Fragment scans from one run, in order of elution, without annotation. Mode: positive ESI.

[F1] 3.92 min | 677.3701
m/z, intensidad
177.1096, 921
244.1349, 699
622.0300, 863
634.7836, 781
663.2091, 676
674.3638, 1551
675.3001, 723
677.3661, 10000

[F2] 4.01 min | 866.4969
m/z, intensidad
80.9500, 406
512.7642, 413
866.4900, 10000

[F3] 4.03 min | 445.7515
m/z, intensidad
186.9933, 444
203.9647, 390
270.0404, 451
445.7474, 10000

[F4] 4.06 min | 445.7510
m/z, intensidad
169.0461, 59
372.7132, 146
398.3402, 635
399.3420, 216
445.7470, 10000

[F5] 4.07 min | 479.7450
m/z, intensidad
158.9936, 619
308.6793, 793
317.6865, 1852
380.6986, 3757
381.2039, 1484
381.6955, 832
389.7104, 933
390.2079, 1214
398.3410, 1958
445.7483, 10000
446.2514, 4758
446.7492, 1692
456.7336, 1035
457.2325, 648

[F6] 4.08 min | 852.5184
m/z, intensidad
850.4930, 71
852.5118, 10000

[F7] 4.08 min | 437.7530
m/z, intensidad
117.9996, 545
147.0650, 612
176.8928, 545
177.0044, 794
177.0545, 622
373.0145, 545
398.3448, 1608
435.2815, 679
437.7492, 10000

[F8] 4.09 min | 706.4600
m/z, intensidad
622.0294, 462
644.0089, 974
645.9261, 440
706.4509, 10000

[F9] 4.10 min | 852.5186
m/z, intensidad
852.5118, 10000

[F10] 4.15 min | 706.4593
m/z, intensidad
706.4524, 10000

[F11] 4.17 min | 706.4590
m/z, intensidad
706.4526, 10000

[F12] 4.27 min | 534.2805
m/z, intensidad
411.2235, 4075
412.2196, 866
429.2321, 7642
430.2402, 1641
447.2426, 10000
448.2543, 995
449.2519, 802
465.2531, 6636
466.2582, 1807
467.2580, 710
483.2616, 5288
484.2643, 1465
511.2659, 1281
515.2335, 784

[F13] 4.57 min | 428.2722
m/z, intensidad
81.0693, 468
107.0864, 381
124.0721, 374
145.1012, 474
159.1160, 474
193.1251, 955
213.1606, 661
319.2486, 374
337.2534, 811
338.2577, 767
355.2634, 10000
356.2634, 2389
373.2758, 1741
391.2893, 399

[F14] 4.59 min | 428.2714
m/z, intensidad
131.0031, 1185
158.9651, 1587
213.1637, 1357
235.1680, 1205
353.1157, 1281
355.2624, 10000
356.2708, 3748
373.2786, 2676
374.2744, 1779

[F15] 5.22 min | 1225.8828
m/z, intensidad
355.2631, 915
373.2740, 3879
374.2788, 1018
391.2860, 752
392.2878, 246
781.5717, 275
782.5621, 206
799.5736, 1132
800.5743, 595
801.5707, 199
817.5845, 10000
818.5864, 5654
819.5884, 1285
820.6012, 273

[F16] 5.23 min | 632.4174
m/z, intensidad
337.2497, 454
355.2637, 10000
356.2667, 2172
357.2711, 562
373.2748, 4641
374.2760, 1536
410.2571, 907
428.2639, 1060
431.2738, 1147
437.2729, 1060
437.7712, 516
447.2410, 715
465.2500, 967
632.4120, 533

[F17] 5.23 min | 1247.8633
m/z, intensidad
426.3257, 362
427.3250, 412
431.2776, 2568
432.2781, 646
632.4180, 234
817.5887, 428
818.5944, 568
819.5867, 286
835.6135, 310
836.6065, 231
839.5648, 10000
840.5672, 5405
841.5661, 1688
842.5731, 255

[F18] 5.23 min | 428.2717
m/z, intensidad
145.1009, 178
199.1468, 239
213.1628, 339
227.1417, 207
227.1784, 275
245.1526, 405
255.2105, 182
337.2591, 251
355.2624, 10000
356.2656, 2852
357.2714, 316
373.2709, 742
374.2785, 262
411.2216, 173

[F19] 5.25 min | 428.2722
m/z, intensidad
147.1145, 282
213.1634, 233
245.1558, 452
246.1590, 165
259.1678, 234
261.1871, 201
337.2525, 361
355.2623, 10000
356.2675, 3030
357.2667, 366
373.2704, 1148
374.2767, 312
393.2032, 187
411.2221, 254

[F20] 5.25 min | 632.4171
m/z, intensidad
355.2635, 10000
356.2651, 2180
357.2717, 925
373.2715, 5225
374.2778, 712
410.7628, 659
428.2702, 943
431.2735, 1272
432.2923, 649
447.2452, 765
465.2530, 1824
587.1950, 1432
605.1997, 667
623.9015, 649

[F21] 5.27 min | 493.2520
m/z, intensidad
220.9320, 648
411.2199, 1150
415.2278, 665
429.2319, 1874
431.2238, 648
431.2755, 1176
447.2418, 5620
448.2497, 2214
456.7484, 613
465.2541, 10000
466.2540, 1908
467.2619, 801
483.2640, 2512
484.2578, 928

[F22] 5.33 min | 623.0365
m/z, intensidad
331.9543, 967
333.9466, 493
393.9694, 1628
413.9843, 644
415.9709, 1311
455.9867, 1684
475.9915, 1356
477.9907, 3477
540.0070, 9399
541.0137, 588
558.0213, 1884
623.0318, 10000

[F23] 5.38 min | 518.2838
m/z, intensidad
395.2313, 1495
396.2377, 398
397.2284, 329
413.2337, 4858
414.2411, 1440
431.2472, 8467
432.2493, 2246
433.2532, 956
449.2563, 6562
450.2630, 3098
467.2679, 10000
468.2704, 4041
475.1994, 288
485.2886, 467

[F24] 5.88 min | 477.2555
m/z, intensidad
137.0978, 338
395.2235, 1003
413.2372, 3042
415.2400, 412
431.2457, 5068
432.2505, 1858
433.2353, 454
449.2572, 10000
450.2614, 2323
451.2554, 370
467.2676, 681
468.2712, 597

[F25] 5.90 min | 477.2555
m/z, intensidad
357.2750, 162
395.2271, 1741
396.2316, 576
397.2292, 188
413.2363, 2573
414.2380, 677
431.2466, 8486
432.2494, 2343
433.2569, 314
449.2573, 10000
450.2602, 3950
451.2615, 531
467.2653, 1888
468.2708, 592

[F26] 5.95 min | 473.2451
m/z, intensidad
67.0547, 355
80.9481, 798
95.0850, 417
395.2248, 1265
413.2379, 2927
415.2848, 779
416.2796, 517
431.2458, 5898
432.2505, 748
449.2546, 10000
450.2620, 941
467.2660, 3140

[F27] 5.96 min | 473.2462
m/z, intensidad
80.9473, 1379
162.9285, 671
247.9068, 555
340.9348, 575
395.2261, 661
413.2325, 2808
414.2402, 661
431.2451, 7720
432.2528, 1696
433.2964, 613
449.2557, 10000
450.2542, 900
467.2733, 2690

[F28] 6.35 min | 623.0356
m/z, intensidad
289.9488, 489
331.9552, 481
393.9710, 1188
395.9697, 541
413.9779, 971
455.9860, 1248
457.9833, 516
475.9967, 1810
477.9900, 3229
540.0062, 8566
541.0135, 707
542.0098, 470
558.0121, 2194
623.0323, 10000

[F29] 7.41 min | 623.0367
m/z, intensidad
289.9429, 391
331.9559, 794
351.9556, 499
393.9733, 1064
413.9825, 1155
415.9723, 992
455.9873, 1800
475.9958, 1563
477.9882, 2620
540.0067, 8253
541.0014, 1084
558.0197, 3382
559.0209, 589
623.0305, 10000

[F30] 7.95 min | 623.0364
m/z, intensidad
291.9424, 523
331.9523, 612
351.9606, 704
393.9727, 1333
413.9755, 1537
415.9762, 1505
455.9861, 1887
457.9864, 431
475.9955, 1220
477.9896, 2750
540.0057, 8565
541.0074, 1117
558.0161, 2099
623.0323, 10000

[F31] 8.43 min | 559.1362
m/z, intensidad
281.0518, 176
287.0063, 185
357.0703, 190
559.1302, 10000

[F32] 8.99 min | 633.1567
m/z, intensidad
117.9574, 175
232.9182, 152
355.0663, 287
356.0715, 219
357.0708, 503
359.0692, 213
362.0269, 145
372.1022, 152
373.0989, 231
633.1493, 10000

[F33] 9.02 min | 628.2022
m/z, intensidad
223.0633, 3425
225.0387, 1906
267.0009, 1979
281.0512, 2262
285.0084, 1528
286.0079, 1498
299.0623, 3247
301.0625, 1183
341.0176, 1267
355.0697, 10000
356.0695, 4670
357.0680, 2419
371.1042, 2146
429.0861, 1329

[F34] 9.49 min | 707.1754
m/z, intensidad
223.0620, 277
225.0389, 195
281.0608, 218
299.0675, 291
355.0665, 257
356.0729, 461
357.0674, 475
431.0871, 268
703.5310, 189
704.5037, 184
707.1712, 10000

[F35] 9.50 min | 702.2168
m/z, intensidad
223.0618, 3662
281.0477, 2266
283.0481, 1687
285.0090, 1431
299.0611, 4651
300.0655, 3408
342.7677, 1840
355.0670, 10000
356.0718, 2197
359.0298, 1976
360.3210, 1261
371.1032, 3628
372.1010, 1670
429.0877, 4993

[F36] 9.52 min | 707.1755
m/z, intensidad
223.0605, 255
225.0558, 124
266.9650, 115
269.1281, 121
286.0111, 167
300.0650, 113
301.0571, 239
342.7707, 129
355.0677, 285
356.0657, 254
357.0723, 463
360.0213, 116
371.0994, 121
707.1686, 10000

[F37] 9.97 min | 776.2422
m/z, intensidad
223.0640, 4023
281.0519, 1968
297.0818, 1683
299.0619, 2854
355.0691, 10000
356.0675, 3252
357.0714, 1553
359.0265, 2983
371.1006, 4658
372.0987, 2032
429.0915, 3423
430.0891, 1504
431.0832, 1732
445.1186, 2651

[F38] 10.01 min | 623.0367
m/z, intensidad
289.9420, 739
351.9623, 638
393.9732, 1005
411.9807, 452
413.9776, 1224
415.9725, 1178
455.9903, 1428
475.9945, 1793
477.9899, 2408
478.9835, 462
540.0060, 7821
541.0032, 667
558.0138, 1712
623.0325, 10000

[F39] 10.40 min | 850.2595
m/z, intensidad
223.0634, 2223
281.0482, 1168
297.0824, 1237
299.0623, 1827
355.0686, 10000
356.0690, 2360
357.0718, 1617
359.0279, 1708
371.1020, 5195
372.1037, 2020
373.0984, 996
429.0878, 3579
445.1197, 2117
446.1219, 1113

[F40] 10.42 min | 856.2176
m/z, intensidad
223.0670, 2152
299.0619, 1951
355.0681, 3022
356.0724, 2188
357.0672, 3153
358.0687, 952
359.0264, 982
371.1001, 2354
372.0987, 1721
373.0990, 2987
374.0974, 1910
431.0882, 1898
447.1197, 1591
856.2066, 10000

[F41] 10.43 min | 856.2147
m/z, intensidad
190.9001, 1200
223.0629, 1185
299.0674, 2045
355.0690, 4694
356.0710, 3554
357.0670, 3989
360.0301, 1442
371.1013, 3356
372.1029, 2017
373.0958, 3489
429.0880, 1141
432.0887, 1281
447.1186, 1508
856.2029, 10000

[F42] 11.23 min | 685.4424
m/z, intensidad
685.4362, 10000

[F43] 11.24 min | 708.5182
m/z, intensidad
90.9757, 517
107.9654, 484
439.2031, 583
495.2636, 4434
496.2721, 2014
551.3279, 10000
552.3292, 2279
553.3392, 451
607.3914, 9902
608.3951, 4248
609.4044, 1239
663.4548, 8120
664.4539, 5400
665.4556, 1299

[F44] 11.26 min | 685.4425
m/z, intensidad
685.4348, 10000

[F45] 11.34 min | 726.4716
m/z, intensidad
90.9763, 107
195.0959, 106
216.9205, 179
226.9477, 246
664.4614, 106
685.3432, 186
685.4364, 10000
686.4397, 4851
687.4470, 1020
688.4473, 308

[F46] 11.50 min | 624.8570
m/z, intensidad
90.9766, 245
158.9619, 313
198.9914, 252
216.9253, 972
226.9495, 1149
293.1374, 223
355.0760, 258
420.8839, 278
467.3969, 255
540.0099, 232
559.1282, 265
622.0258, 10000
623.0323, 1178
623.3016, 374

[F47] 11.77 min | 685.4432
m/z, intensidad
216.9179, 219
226.9499, 579
231.0645, 259
267.1112, 350
272.9732, 233
323.1426, 229
437.1951, 291
443.2247, 222
460.3819, 248
479.1841, 240
683.6138, 226
685.4362, 10000

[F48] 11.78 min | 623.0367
m/z, intensidad
158.9633, 2207
216.9227, 2551
226.9535, 8729
273.0287, 1144
284.9114, 1526
284.9601, 1546
352.8961, 1506
360.1342, 1165
360.2268, 1325
559.1311, 1325
621.3458, 1646
621.4861, 1486
623.0318, 10000

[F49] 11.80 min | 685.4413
m/z, intensidad
64.9768, 248
80.9474, 259
184.8899, 276
206.1464, 224
226.9511, 878
227.0857, 227
239.1219, 213
243.9414, 266
245.0759, 220
251.1197, 290
295.1565, 217
311.0114, 238
479.2013, 234
685.4367, 10000

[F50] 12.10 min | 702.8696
m/z, intensidad
90.9759, 1034
158.9661, 444
200.9530, 624
216.9191, 361
226.9512, 10000
242.9235, 302
342.8728, 444
362.9252, 2205
430.9099, 527

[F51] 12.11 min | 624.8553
m/z, intensidad
90.9757, 245
158.9651, 768
200.9499, 321
216.9235, 827
218.9195, 279
226.9509, 1807
352.8986, 240
455.9854, 272
475.9914, 216
477.9783, 323
540.0026, 814
558.0149, 238
622.0292, 10000
623.0299, 1705

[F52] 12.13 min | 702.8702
m/z, intensidad
90.9759, 501
158.9642, 1287
226.9510, 10000
227.9544, 439
294.9383, 570
362.9264, 2296
430.9119, 1158
498.9007, 240

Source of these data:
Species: Homo sapiens
Mass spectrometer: maXis
Preparation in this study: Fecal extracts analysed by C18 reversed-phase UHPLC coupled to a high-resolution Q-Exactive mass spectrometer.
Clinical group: ulcerative colitis
Material: feces
Dataset: IBD Severity Part 2 Human Samples
Keywords: Human, IBD, Fecal, Serum
